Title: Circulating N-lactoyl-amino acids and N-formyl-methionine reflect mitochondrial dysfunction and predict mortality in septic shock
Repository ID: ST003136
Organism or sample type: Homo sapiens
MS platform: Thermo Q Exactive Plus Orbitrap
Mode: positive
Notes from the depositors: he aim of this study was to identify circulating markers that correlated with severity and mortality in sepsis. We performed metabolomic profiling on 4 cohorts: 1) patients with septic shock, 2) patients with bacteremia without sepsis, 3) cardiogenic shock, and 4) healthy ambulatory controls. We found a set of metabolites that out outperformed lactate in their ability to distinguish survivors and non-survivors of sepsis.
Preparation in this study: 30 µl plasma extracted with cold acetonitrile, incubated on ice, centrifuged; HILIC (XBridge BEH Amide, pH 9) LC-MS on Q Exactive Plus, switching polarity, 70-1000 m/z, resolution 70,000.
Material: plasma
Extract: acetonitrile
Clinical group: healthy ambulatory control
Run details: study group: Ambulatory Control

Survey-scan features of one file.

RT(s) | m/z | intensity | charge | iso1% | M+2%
271 | 140.047 | 6.9e4 | - | - | -
271 | 95.060 | 5.1e4 | - | - | -
271 | 279.031 | 5.1e4 | - | - | -
271 | 321.078 | 4.8e4 | - | - | -
271 | 76.039 | 4.3e4 | - | - | -
271 | 224.095 | 3.9e4 | - | - | -
271 | 203.102 | 3.6e4 | - | - | -
273 | 114.055 | 5.4e5 | - | - | -
273 | 102.037 | 4.2e5 | - | - | -
273 | 132.066 | 3.4e5 | - | - | -
273 | 204.044 | 2.6e5 | - | - | -
273 | 170.117 | 1.8e5 | - | - | -
273 | 154.047 | 1.5e5 | - | - | -
273 | 219.972 | 9.1e4 | - | - | -
273 | 177.987 | 8.9e4 | - | - | -
273 | 239.100 | 8.6e4 | - | - | -
273 | 180.099 | 5.8e4 | - | - | -
273 | 301.038 | 5.1e4 | - | - | -
273 | 194.102 | 4.5e4 | - | - | -
273 | 155.070 | 3.6e4 | - | - | -
273 | 157.061 | 3.4e4 | - | - | -
273 | 176.029 | 3.4e4 | - | - | -
274 | 102.055 | 8.7e5 | - | - | -
274 | 114.066 | 7.1e5 | - | - | -
274 | 148.043 | 6.8e5 | - | - | -
274 | 222.097 | 4.1e5 | - | - | -
274 | 85.028 | 4.0e5 | - | - | -
274 | 87.026 | 3.4e5 | - | - | -
274 | 166.975 | 2.4e5 | - | - | -
274 | 144.066 | 1.8e5 | - | - | -
274 | 217.118 | 1.6e5 | - | - | -
274 | 359.124 | 1.4e5 | - | - | -
274 | 365.055 | 1.4e5 | - | - | -
274 | 243.139 | 1.3e5 | - | - | -
274 | 134.031 | 1.3e5 | - | - | -
274 | 333.046 | 1.1e5 | - | - | -
274 | 240.120 | 1.1e5 | - | - | -
274 | 430.161 | 1.1e5 | - | - | -
274 | 220.151 | 9.6e4 | - | - | -
274 | 172.040 | 9.1e4 | - | - | -
274 | 159.065 | 8.5e4 | - | - | -
274 | 189.123 | 8.4e4 | - | - | -
274 | 222.155 | 8.2e4 | - | - | -
274 | 105.000 | 7.7e4 | - | - | -
274 | 166.053 | 6.9e4 | - | - | -
274 | 216.171 | 6.6e4 | - | - | -
274 | 309.939 | 5.9e4 | - | - | -
274 | 105.037 | 5.8e4 | - | - | -
274 | 219.136 | 5.6e4 | - | - | -
274 | 188.035 | 5.5e4 | - | - | -
274 | 118.032 | 5.3e4 | - | - | -
274 | 74.024 | 4.6e4 | - | - | -
274 | 182.081 | 4.6e4 | - | - | -
274 | 288.087 | 4.5e4 | - | - | -
274 | 147.076 | 3.8e4 | - | - | -
274 | 423.013 | 3.7e4 | - | - | -
274 | 375.098 | 3.2e4 | - | - | -
274 | 161.071 | 3.1e4 | - | - | -
275 | 246.095 | 8.2e5 | - | - | -
275 | 262.038 | 5.1e5 | 1 | 9 | -
275 | 228.117 | 3.2e5 | - | - | -
275 | 306.001 | 2.9e5 | 1 | 11 | -
275 | 224.113 | 2.5e5 | - | - | -
275 | 148.114 | 2.5e5 | - | - | -
275 | 247.079 | 2.3e5 | - | - | -
275 | 200.128 | 1.8e5 | - | - | -
275 | 433.071 | 1.4e5 | - | - | -
275 | 302.196 | 1.4e5 | - | - | -
275 | 157.097 | 1.2e5 | - | - | -
275 | 165.013 | 1.0e5 | - | - | -
275 | 195.113 | 9.5e4 | - | - | -
275 | 284.020 | 8.6e4 | - | - | -
275 | 209.996 | 8.5e4 | - | - | -
275 | 202.107 | 7.1e4 | - | - | -
275 | 253.977 | 6.6e4 | - | - | -
275 | 190.009 | 5.8e4 | - | - | -
275 | 187.108 | 4.9e4 | - | - | -
275 | 267.955 | 4.8e4 | - | - | -
275 | 501.198 | 4.3e4 | - | - | -
275 | 200.996 | 4.0e4 | - | - | -
276 | 196.985 | 4.8e5 | - | - | -
276 | 251.981 | 1.8e5 | - | - | -
276 | 395.152 | 4.8e4 | - | - | -
277 | 118.123 | 3.3e5 | - | - | -
277 | 350.120 | 1.8e5 | - | - | -
277 | 389.131 | 8.8e4 | - | - | -
277 | 254.944 | 7.9e4 | - | - | -
277 | 373.170 | 5.9e4 | - | - | -
279 | 275.196 | 5.7e5 | - | - | -
279 | 334.159 | 2.5e5 | - | - | -
279 | 328.138 | 2.3e5 | - | - | -
279 | 260.149 | 2.1e5 | - | - | -
279 | 356.141 | 1.7e5 | - | - | -
279 | 107.967 | 1.2e5 | - | - | -
279 | 258.144 | 9.5e4 | - | - | -
279 | 104.095 | 9.2e4 | - | - | -
279 | 367.149 | 8.1e4 | - | - | -
279 | 297.178 | 6.9e4 | - | - | -
279 | 73.076 | 6.2e4 | - | - | -
280 | 309.178 | 5.8e5 | 1 | 21 | -
280 | 273.121 | 5.3e5 | - | - | -
280 | 128.953 | 2.8e5 | - | - | -
280 | 236.162 | 2.0e5 | - | - | -
280 | 104.102 | 1.8e5 | - | - | -
280 | 182.058 | 1.7e5 | - | - | -
280 | 154.084 | 8.2e4 | - | - | -
280 | 222.184 | 5.6e4 | - | - | -
280 | 279.159 | 4.5e4 | - | - | -
280 | 178.035 | 4.2e4 | - | - | -
280 | 339.037 | 3.9e4 | - | - | -
281 | 104.099 | 7.4e4 | - | - | -
281 | 130.065 | 5.9e4 | - | - | -
281 | 380.255 | 3.4e4 | - | - | -
282 | 118.101 | 3.5e5 | - | - | -
282 | 490.990 | 1.6e5 | - | - | -
282 | 144.122 | 1.1e5 | - | - | -
282 | 70.065 | 4.0e4 | - | - | -
283 | 91.054 | 3.2e5 | - | - | -
283 | 104.118 | 1.1e5 | - | - | -
283 | 190.155 | 6.3e4 | - | - | -
285 | 98.096 | 5.4e5 | 1 | 10 | -
285 | 449.005 | 1.6e5 | - | - | -
285 | 177.134 | 1.3e5 | - | - | -
285 | 431.066 | 1.0e5 | - | - | -
286 | 228.010 | 8.5e5 | - | - | -
286 | 175.108 | 8.3e5 | 1 | 5 | -
286 | 433.031 | 7.3e5 | 1 | 10 | -
286 | 179.005 | 6.7e5 | - | - | -
286 | 427.023 | 4.6e5 | - | - | -
286 | 244.079 | 3.8e5 | - | - | -
286 | 799.109 | 3.7e5 | 1 | 27 | -
286 | 94.065 | 3.3e5 | - | - | -
286 | 243.984 | 1.9e5 | - | - | -
286 | 636.087 | 1.6e5 | - | - | -
286 | 616.070 | 1.4e5 | - | - | -
286 | 126.066 | 1.3e5 | - | - | -
286 | 612.139 | 1.3e5 | - | - | -
286 | 185.004 | 1.0e5 | - | - | -
286 | 242.019 | 8.6e4 | - | - | -
286 | 821.089 | 7.7e4 | - | - | -
286 | 815.082 | 6.6e4 | - | - | -
286 | 201.159 | 6.2e4 | - | - | -
286 | 206.067 | 4.1e4 | - | - | -
286 | 227.079 | 4.0e4 | - | - | -
287 | 204.063 | 8.5e5 | - | - | -
287 | 134.118 | 5.6e5 | - | - | -
287 | 118.065 | 5.3e5 | - | - | -
287 | 307.026 | 4.2e5 | - | - | -
287 | 121.065 | 4.0e5 | - | - | -
287 | 183.078 | 3.8e5 | - | - | -
287 | 107.049 | 2.4e5 | - | - | -
287 | 137.060 | 1.8e5 | - | - | -
287 | 843.073 | 1.7e5 | - | - | -
287 | 103.054 | 1.6e5 | - | - | -
287 | 638.052 | 1.5e5 | - | - | -
287 | 258.108 | 1.4e5 | - | - | -
287 | 348.068 | 1.3e5 | - | - | -
287 | 220.037 | 9.4e4 | - | - | -
287 | 194.045 | 8.2e4 | - | - | -
287 | 363.154 | 7.8e4 | - | - | -
287 | 109.065 | 7.7e4 | - | - | -
287 | 199.001 | 7.1e4 | - | - | -
287 | 164.070 | 6.9e4 | - | - | -
287 | 614.104 | 6.9e4 | - | - | -
287 | 206.028 | 6.8e4 | - | - | -
287 | 110.071 | 5.8e4 | - | - | -
287 | 132.044 | 4.8e4 | - | - | -
287 | 370.050 | 4.7e4 | - | - | -
287 | 206.081 | 4.4e4 | - | - | -
287 | 507.160 | 3.7e4 | - | - | -
287 | 269.074 | 3.7e4 | - | - | -
287 | 221.092 | 3.6e4 | - | - | -
288 | 286.128 | 3.4e5 | - | - | -
288 | 166.086 | 2.7e5 | - | - | -
288 | 241.079 | 2.6e5 | - | - | -
288 | 134.060 | 1.7e5 | - | - | -
288 | 392.112 | 1.6e5 | - | - | -
288 | 349.073 | 1.5e5 | - | - | -
288 | 246.095 | 1.5e5 | - | - | -
288 | 306.030 | 1.4e5 | - | - | -
288 | 495.075 | 1.2e5 | - | - | -
288 | 385.070 | 1.0e5 | - | - | -
288 | 190.025 | 5.7e4 | - | - | -
288 | 189.123 | 5.4e4 | - | - | -
288 | 237.087 | 5.1e4 | - | - | -
288 | 205.086 | 4.8e4 | - | - | -
288 | 314.146 | 4.0e4 | - | - | -
288 | 156.102 | 3.8e4 | - | - | -
288 | 195.121 | 3.7e4 | - | - | -
288 | 572.235 | 3.2e4 | - | - | -
289 | 122.081 | 7.8e5 | 1 | 5 | -
289 | 196.108 | 6.3e5 | - | - | -
289 | 160.037 | 2.9e5 | - | - | -
289 | 408.073 | 1.7e5 | - | - | -
289 | 245.948 | 1.4e5 | - | - | -
289 | 104.143 | 9.7e4 | - | - | -
289 | 219.097 | 9.3e4 | - | - | -
289 | 323.000 | 7.5e4 | - | - | -
289 | 216.027 | 7.1e4 | - | - | -
289 | 246.108 | 6.0e4 | - | - | -
